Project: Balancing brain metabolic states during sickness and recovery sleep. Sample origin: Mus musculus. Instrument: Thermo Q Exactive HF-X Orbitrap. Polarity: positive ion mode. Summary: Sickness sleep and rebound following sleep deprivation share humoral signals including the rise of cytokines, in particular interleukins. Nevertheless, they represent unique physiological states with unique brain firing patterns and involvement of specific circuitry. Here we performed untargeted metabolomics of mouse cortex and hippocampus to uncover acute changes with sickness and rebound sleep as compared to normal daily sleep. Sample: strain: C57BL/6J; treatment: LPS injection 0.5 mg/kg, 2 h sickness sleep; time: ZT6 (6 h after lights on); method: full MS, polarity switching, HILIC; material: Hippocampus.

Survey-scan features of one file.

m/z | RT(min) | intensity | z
132.099 | 5.92 | 3.1e5 | -
201.087 | 5.94 | 5.4e5 | -
159.065 | 5.94 | 3.7e5 | -
119.085 | 5.94 | 3.2e5 | -
133.105 | 5.98 | 3.1e6 | -
118.096 | 5.98 | 8.6e5 | -
120.090 | 5.98 | 4.6e5 | -
138.116 | 5.99 | 2.3e6 | -
204.118 | 5.99 | 2.2e6 | -
118.076 | 5.99 | 9.3e5 | -
204.114 | 5.99 | 6.7e5 | -
204.145 | 6.01 | 1.4e6 | -
204.107 | 6.01 | 4.7e5 | -
91.107 | 6.01 | 3.6e5 | -
370.233 | 6.01 | 3.2e5 | -
85.028 | 6.03 | 3.9e6 | 1
204.127 | 6.03 | 3.1e6 | -
204.117 | 6.03 | 2.7e6 | -
204.130 | 6.03 | 1.5e6 | -
205.121 | 6.03 | 1.3e6 | -
119.083 | 6.03 | 5.2e5 | -
132.105 | 6.03 | 3.5e5 | -
146.980 | 6.05 | 4.9e5 | -
343.189 | 6.05 | 2.9e5 | -
130.050 | 6.07 | 4.3e6 | -
144.102 | 6.07 | 1.2e6 | -
714.468 | 6.07 | 7.2e5 | 1
98.071 | 6.07 | 7.1e5 | -
195.123 | 6.07 | 5.4e5 | -
137.046 | 6.09 | 5.4e6 | -
157.061 | 6.09 | 2.5e6 | 1
84.044 | 6.09 | 2.1e6 | -
116.071 | 6.09 | 1.9e6 | -
145.049 | 6.09 | 1.8e6 | -
144.982 | 6.09 | 1.1e6 | -
140.082 | 6.09 | 5.8e5 | -
218.110 | 6.09 | 3.3e5 | -
339.164 | 6.11 | 4.7e5 | -
144.138 | 6.13 | 6.7e5 | -
215.094 | 6.13 | 4.0e5 | -
223.034 | 6.13 | 3.6e5 | -
73.076 | 6.14 | 5.9e5 | -
190.107 | 6.16 | 3.1e6 | -
517.429 | 6.16 | 6.3e5 | -
130.086 | 6.18 | 1.1e6 | -
137.059 | 6.22 | 1.3e6 | -
86.096 | 6.24 | 4.0e6 | -
212.089 | 6.24 | 1.0e6 | -
137.056 | 6.24 | 5.3e5 | -
139.112 | 6.24 | 4.1e5 | -
186.112 | 6.24 | 4.0e5 | -
439.193 | 6.24 | 2.8e5 | -
84.056 | 6.26 | 5.0e5 | -
123.066 | 6.26 | 4.3e5 | -
269.081 | 6.28 | 3.4e5 | -
502.157 | 6.28 | 3.4e5 | -
373.061 | 6.28 | 3.3e5 | -
213.123 | 6.28 | 3.1e5 | -
291.070 | 6.29 | 2.5e6 | 1
559.150 | 6.29 | 1.1e6 | 1
270.085 | 6.29 | 8.0e5 | -
67.271 | 6.29 | 5.3e5 | -
415.211 | 6.29 | 5.1e5 | -
480.175 | 6.29 | 4.9e5 | -
383.217 | 6.29 | 3.4e5 | -
86.096 | 6.31 | 5.1e6 | -
537.168 | 6.31 | 4.7e6 | 1
372.151 | 6.31 | 3.0e6 | -
138.043 | 6.31 | 2.8e6 | -
156.072 | 6.31 | 2.2e6 | -
307.043 | 6.31 | 1.1e6 | -
400.182 | 6.31 | 1.0e6 | 1
212.089 | 6.31 | 9.2e5 | -
110.035 | 6.31 | 6.1e5 | -
67.271 | 6.31 | 4.3e5 | -
350.206 | 6.31 | 4.0e5 | -
119.035 | 6.31 | 3.7e5 | -
178.072 | 6.31 | 2.8e5 | -
217.107 | 6.33 | 2.7e6 | -
407.199 | 6.33 | 2.6e6 | 1
91.107 | 6.33 | 4.2e5 | -
212.119 | 6.35 | 8.2e5 | -
161.096 | 6.35 | 3.4e5 | -
125.071 | 6.37 | 4.1e6 | -
175.071 | 6.37 | 1.4e6 | -
137.058 | 6.37 | 1.4e6 | -
373.154 | 6.37 | 4.9e5 | -
137.049 | 6.39 | 1.3e6 | -
83.060 | 6.39 | 1.3e6 | -
199.063 | 6.39 | 3.6e5 | -
377.250 | 6.39 | 3.5e5 | -
481.232 | 6.39 | 3.1e5 | -
210.133 | 6.41 | 2.6e6 | -
424.152 | 6.43 | 4.6e5 | -
212.090 | 6.45 | 9.3e5 | -
98.071 | 6.45 | 4.9e5 | -
241.120 | 6.46 | 3.5e5 | -
153.041 | 6.46 | 3.2e5 | -
163.075 | 6.48 | 3.2e5 | -
248.149 | 6.50 | 4.1e6 | 1
156.076 | 6.50 | 6.9e5 | -
156.087 | 6.50 | 6.7e5 | -
100.050 | 6.50 | 5.9e5 | -
156.068 | 6.52 | 6.5e5 | -
156.056 | 6.52 | 6.3e5 | -
102.055 | 6.52 | 4.4e5 | -
133.032 | 6.54 | 5.0e6 | 1
155.069 | 6.54 | 4.2e6 | -
107.065 | 6.54 | 8.3e5 | -
222.125 | 6.54 | 6.6e5 | -
140.044 | 6.54 | 4.9e5 | -
367.159 | 6.54 | 4.1e5 | -
194.102 | 6.54 | 3.1e5 | -
109.063 | 6.56 | 4.2e6 | -
114.066 | 6.56 | 2.6e6 | 1
155.075 | 6.56 | 1.4e6 | 1
352.123 | 6.56 | 3.9e5 | -
91.040 | 6.56 | 3.2e5 | -
392.148 | 6.60 | 4.2e6 | 1
127.123 | 6.60 | 8.8e5 | -
156.076 | 6.60 | 6.2e5 | -
156.057 | 6.60 | 5.8e5 | -
84.081 | 6.60 | 3.4e5 | -
173.092 | 6.61 | 4.5e5 | -
356.116 | 6.61 | 3.6e5 | -
190.107 | 6.63 | 3.5e6 | -
224.113 | 6.65 | 5.5e6 | 1
201.052 | 6.65 | 2.6e6 | -
315.158 | 6.65 | 6.8e5 | -
150.061 | 6.65 | 3.7e5 | -
223.034 | 6.65 | 3.1e5 | -
122.081 | 6.69 | 2.3e6 | 1
139.050 | 6.69 | 1.3e6 | -
212.087 | 6.69 | 5.8e5 | -
212.104 | 6.69 | 3.8e5 | -
190.107 | 6.71 | 4.8e6 | 1
140.143 | 6.71 | 2.7e6 | 1
234.077 | 6.71 | 2.3e6 | -
194.048 | 6.71 | 4.3e5 | -
212.120 | 6.75 | 9.3e5 | -
155.010 | 6.77 | 8.8e5 | -
245.160 | 6.78 | 1.3e6 | -
175.071 | 6.78 | 1.3e6 | -
261.144 | 6.78 | 5.1e5 | -
246.130 | 6.80 | 4.8e6 | 2
491.253 | 6.80 | 2.8e6 | 1
158.045 | 6.80 | 4.2e5 | -
212.089 | 6.84 | 9.0e5 | -
245.090 | 6.84 | 3.9e5 | -
416.184 | 6.84 | 3.6e5 | -
487.177 | 6.86 | 5.3e6 | 1
204.123 | 6.86 | 1.7e6 | -
268.104 | 6.86 | 1.5e6 | -
98.071 | 6.86 | 1.0e6 | -
137.081 | 6.86 | 6.4e5 | -
102.066 | 6.86 | 6.1e5 | -
348.066 | 6.86 | 6.0e5 | -
125.036 | 6.86 | 5.3e5 | -
269.088 | 6.86 | 4.4e5 | -
170.060 | 6.86 | 4.2e5 | -
110.071 | 6.86 | 3.8e5 | -
205.091 | 6.86 | 3.3e5 | -
455.180 | 6.88 | 2.0e6 | 1
146.060 | 6.88 | 1.6e6 | 1
118.065 | 6.88 | 1.1e6 | -
159.092 | 6.88 | 8.0e5 | -
227.079 | 6.88 | 7.6e5 | -
113.047 | 6.88 | 6.0e5 | -
132.081 | 6.88 | 5.2e5 | 1
409.186 | 6.88 | 4.3e5 | -
366.076 | 6.90 | 2.9e5 | -
125.071 | 6.92 | 3.1e6 | -
186.076 | 6.92 | 1.5e6 | -
144.081 | 6.92 | 9.7e5 | 1
144.065 | 6.92 | 4.3e5 | -
295.128 | 6.92 | 4.2e5 | -
204.087 | 6.93 | 4.1e6 | 1
222.097 | 6.93 | 1.3e6 | 1
212.101 | 6.93 | 1.1e6 | -
172.116 | 6.93 | 7.9e5 | -
126.055 | 6.93 | 6.2e5 | -
206.138 | 6.93 | 5.9e5 | -
112.060 | 6.93 | 4.8e5 | -
124.100 | 6.93 | 4.6e5 | -
100.039 | 6.93 | 3.8e5 | -
209.056 | 6.95 | 9.7e5 | -
212.121 | 6.95 | 8.3e5 | -
155.045 | 6.95 | 4.8e5 | -
179.045 | 6.95 | 3.5e5 | -
245.076 | 6.97 | 3.1e6 | 1
130.050 | 6.97 | 2.4e6 | -
125.096 | 6.97 | 4.0e5 | -
147.076 | 6.97 | 3.0e5 | -
205.118 | 6.97 | 2.8e5 | -
212.101 | 6.99 | 1.2e6 | -
125.036 | 6.99 | 8.3e5 | -
212.089 | 7.01 | 1.0e6 | -
212.090 | 7.01 | 9.4e5 | -
203.103 | 7.01 | 3.1e5 | -
148.097 | 7.03 | 1.3e6 | -
77.091 | 7.03 | 1.3e6 | -
313.983 | 7.03 | 9.7e5 | -
282.083 | 7.03 | 7.9e5 | -
208.045 | 7.03 | 4.4e5 | -
212.105 | 7.03 | 3.9e5 | -
135.101 | 7.05 | 2.6e6 | -
204.053 | 7.05 | 5.8e5 | -
244.129 | 7.05 | 3.3e5 | -
174.160 | 7.07 | 3.6e5 | -
198.097 | 7.07 | 3.3e5 | -
235.092 | 7.07 | 3.0e5 | -
247.129 | 7.07 | 2.9e5 | -
176.128 | 7.07 | 2.8e5 | -
152.057 | 7.08 | 3.2e6 | 1
72.081 | 7.10 | 4.5e6 | -
84.081 | 7.10 | 7.1e5 | -
160.097 | 7.12 | 2.1e6 | -
203.139 | 7.12 | 1.1e6 | 1
212.070 | 7.12 | 9.8e5 | -
319.113 | 7.14 | 2.4e6 | 1
166.072 | 7.14 | 1.2e6 | -
124.087 | 7.16 | 5.0e6 | -
84.081 | 7.16 | 1.2e6 | -
367.143 | 7.16 | 5.1e5 | -
122.081 | 7.18 | 1.7e6 | -
210.061 | 7.18 | 1.7e6 | -
183.043 | 7.18 | 1.0e6 | -
83.060 | 7.18 | 1.0e6 | -
160.097 | 7.20 | 2.9e6 | 1
244.094 | 7.20 | 2.2e6 | -
123.097 | 7.20 | 1.2e6 | -
133.061 | 7.20 | 1.2e6 | -
254.080 | 7.20 | 6.7e5 | -
153.076 | 7.20 | 5.0e5 | -
115.050 | 7.20 | 4.3e5 | -
274.076 | 7.20 | 4.1e5 | -
241.179 | 7.20 | 3.0e5 | -
170.102 | 7.22 | 4.4e5 | -
194.102 | 7.23 | 1.7e6 | 1
126.066 | 7.23 | 4.5e5 | -
258.108 | 7.23 | 3.8e5 | -
335.109 | 7.25 | 1.6e6 | 1
378.132 | 7.25 | 3.6e5 | -
719.057 | 7.27 | 5.4e5 | -
70.065 | 7.29 | 3.8e6 | -
75.075 | 7.29 | 3.1e6 | -
282.146 | 7.29 | 2.2e6 | 1
212.099 | 7.29 | 1.6e6 | -
162.076 | 7.29 | 1.4e6 | -
122.094 | 7.29 | 6.2e5 | -
711.069 | 7.31 | 2.2e6 | 1
709.072 | 7.31 | 1.1e6 | 1
285.046 | 7.31 | 3.3e5 | -
713.066 | 7.33 | 2.8e6 | 1
717.060 | 7.33 | 1.3e6 | 1
338.049 | 7.33 | 5.2e5 | -
340.047 | 7.33 | 4.6e5 | -
177.043 | 7.33 | 3.7e5 | -
707.074 | 7.33 | 2.9e5 | -
553.058 | 7.33 | 2.8e5 | -
155.010 | 7.35 | 1.6e6 | -
157.024 | 7.35 | 6.1e5 | -
179.040 | 7.35 | 4.2e5 | -
228.071 | 7.37 | 5.4e5 | -
121.087 | 7.38 | 1.4e6 | -
134.117 | 7.38 | 1.3e6 | 1
212.089 | 7.38 | 9.9e5 | -
240.109 | 7.38 | 5.3e5 | -
121.081 | 7.40 | 6.2e6 | -
327.158 | 7.40 | 1.8e6 | 1
333.172 | 7.40 | 1.4e6 | -
237.147 | 7.40 | 4.9e5 | -
163.111 | 7.40 | 2.9e5 | -
231.170 | 7.42 | 4.1e6 | 1
146.081 | 7.42 | 3.0e6 | -
198.089 | 7.42 | 2.9e6 | 1
116.081 | 7.44 | 9.2e5 | 1
190.144 | 7.46 | 1.4e6 | 1
100.076 | 7.46 | 1.1e6 | -
100.112 | 7.46 | 3.0e5 | -
146.081 | 7.48 | 5.6e6 | 1
213.015 | 7.50 | 8.5e5 | -
164.995 | 7.50 | 4.7e5 | -
230.042 | 7.50 | 4.5e5 | -
391.960 | 7.50 | 3.8e5 | -
212.089 | 7.52 | 9.1e5 | -
147.076 | 7.52 | 6.0e5 | -
160.133 | 7.53 | 2.2e6 | -
141.999 | 7.53 | 1.5e6 | -
228.086 | 7.53 | 3.0e5 | -
229.154 | 7.53 | 2.9e5 | -
189.123 | 7.55 | 3.9e6 | -
192.065 | 7.55 | 2.2e6 | 1
119.085 | 7.55 | 3.3e5 | -
122.081 | 7.57 | 3.6e6 | -
146.117 | 7.59 | 4.1e6 | -
247.165 | 7.59 | 3.9e6 | 1
199.036 | 7.59 | 3.5e6 | 1
114.066 | 7.59 | 2.8e6 | -
203.052 | 7.59 | 6.9e5 | -
786.163 | 7.59 | 5.4e5 | 1
302.099 | 7.59 | 4.9e5 | -
153.054 | 7.59 | 3.5e5 | -
221.018 | 7.59 | 3.5e5 | -
277.013 | 7.59 | 2.8e5 | -
189.123 | 7.61 | 4.5e6 | 1
143.081 | 7.61 | 1.1e6 | -
306.080 | 7.61 | 7.7e5 | -
162.120 | 7.61 | 5.8e5 | -
158.092 | 7.61 | 4.8e5 | -
84.081 | 7.61 | 3.4e5 | -
139.119 | 7.61 | 2.9e5 | -
198.097 | 7.61 | 2.9e5 | -
162.094 | 7.63 | 1.8e6 | -
212.069 | 7.63 | 9.5e5 | -
103.039 | 7.63 | 8.9e5 | -
247.128 | 7.63 | 4.9e5 | -
285.095 | 7.63 | 4.0e5 | -
85.028 | 7.63 | 3.2e5 | -
322.054 | 7.63 | 3.1e5 | -
124.087 | 7.65 | 4.7e6 | -
162.130 | 7.65 | 3.6e6 | -
202.180 | 7.65 | 1.5e6 | 1
172.169 | 7.65 | 1.5e6 | -
162.104 | 7.65 | 1.1e6 | -
162.121 | 7.65 | 7.8e5 | -
342.202 | 7.65 | 3.2e5 | -
162.108 | 7.67 | 4.4e6 | 1
162.115 | 7.67 | 4.2e6 | -
163.109 | 7.67 | 2.1e6 | 1
162.106 | 7.67 | 1.1e6 | -
212.089 | 7.67 | 1.0e6 | -
137.081 | 7.67 | 2.9e5 | -
190.082 | 7.68 | 4.6e5 | -
315.158 | 7.70 | 9.2e5 | -
173.021 | 7.70 | 6.2e5 | -
102.091 | 7.72 | 2.1e6 | -
91.054 | 7.72 | 1.9e6 | 1
147.044 | 7.72 | 1.6e6 | -
149.051 | 7.72 | 1.2e6 | -
212.089 | 7.72 | 1.2e6 | -
275.134 | 7.72 | 1.0e6 | -
428.131 | 7.72 | 9.9e5 | -
430.137 | 7.72 | 7.4e5 | -
97.056 | 7.72 | 7.4e5 | -
118.065 | 7.72 | 5.6e5 | -
192.129 | 7.72 | 5.4e5 | -
162.714 | 7.72 | 5.0e5 | -
213.092 | 7.72 | 5.0e5 | -
325.034 | 7.72 | 4.6e5 | -
161.514 | 7.72 | 4.2e5 | -
191.111 | 7.72 | 3.6e5 | -
369.213 | 7.72 | 3.0e5 | -
183.078 | 7.72 | 3.0e5 | -
350.120 | 7.72 | 2.9e5 | -
167.061 | 7.74 | 6.6e6 | 1
144.065 | 7.74 | 6.4e6 | 1
123.044 | 7.74 | 4.4e6 | 1
224.128 | 7.74 | 2.7e6 | 1
98.078 | 7.74 | 1.4e6 | -
438.158 | 7.74 | 1.2e6 | -
134.117 | 7.74 | 9.4e5 | -
115.086 | 7.74 | 7.2e5 | -
93.061 | 7.74 | 6.8e5 | -
121.065 | 7.74 | 4.3e5 | -
219.134 | 7.74 | 4.2e5 | -
365.161 | 7.74 | 3.9e5 | -
140.011 | 7.74 | 3.6e5 | -
129.064 | 7.74 | 3.0e5 | -
130.067 | 7.76 | 5.1e6 | -
191.105 | 7.76 | 4.5e6 | -
125.051 | 7.76 | 3.4e6 | -
162.130 | 7.76 | 2.2e6 | -
119.049 | 7.76 | 2.1e6 | 1
98.984 | 7.76 | 2.1e6 | -
156.074 | 7.76 | 2.0e6 | -
121.056 | 7.76 | 1.7e6 | -
269.039 | 7.76 | 1.5e6 | -
101.069 | 7.76 | 1.0e6 | -
95.049 | 7.76 | 7.2e5 | -
137.046 | 7.76 | 5.1e5 | -
393.168 | 7.76 | 5.0e5 | -
162.126 | 7.76 | 4.9e5 | -
373.182 | 7.76 | 4.2e5 | -
160.118 | 7.76 | 4.0e5 | -
195.123 | 7.76 | 3.7e5 | -
375.188 | 7.76 | 3.5e5 | -
395.175 | 7.76 | 3.4e5 | -
133.061 | 7.76 | 3.2e5 | -
161.137 | 7.78 | 3.6e6 | 1
127.076 | 7.78 | 2.1e6 | -
84.044 | 7.78 | 7.7e5 | -
403.195 | 7.78 | 5.1e5 | -
160.137 | 7.78 | 4.0e5 | -
182.061 | 7.78 | 3.6e5 | -
383.209 | 7.78 | 3.4e5 | -
355.069 | 7.78 | 3.0e5 | -
276.144 | 7.80 | 2.4e6 | 1
212.119 | 7.80 | 1.0e6 | -
215.094 | 7.80 | 5.9e5 | -
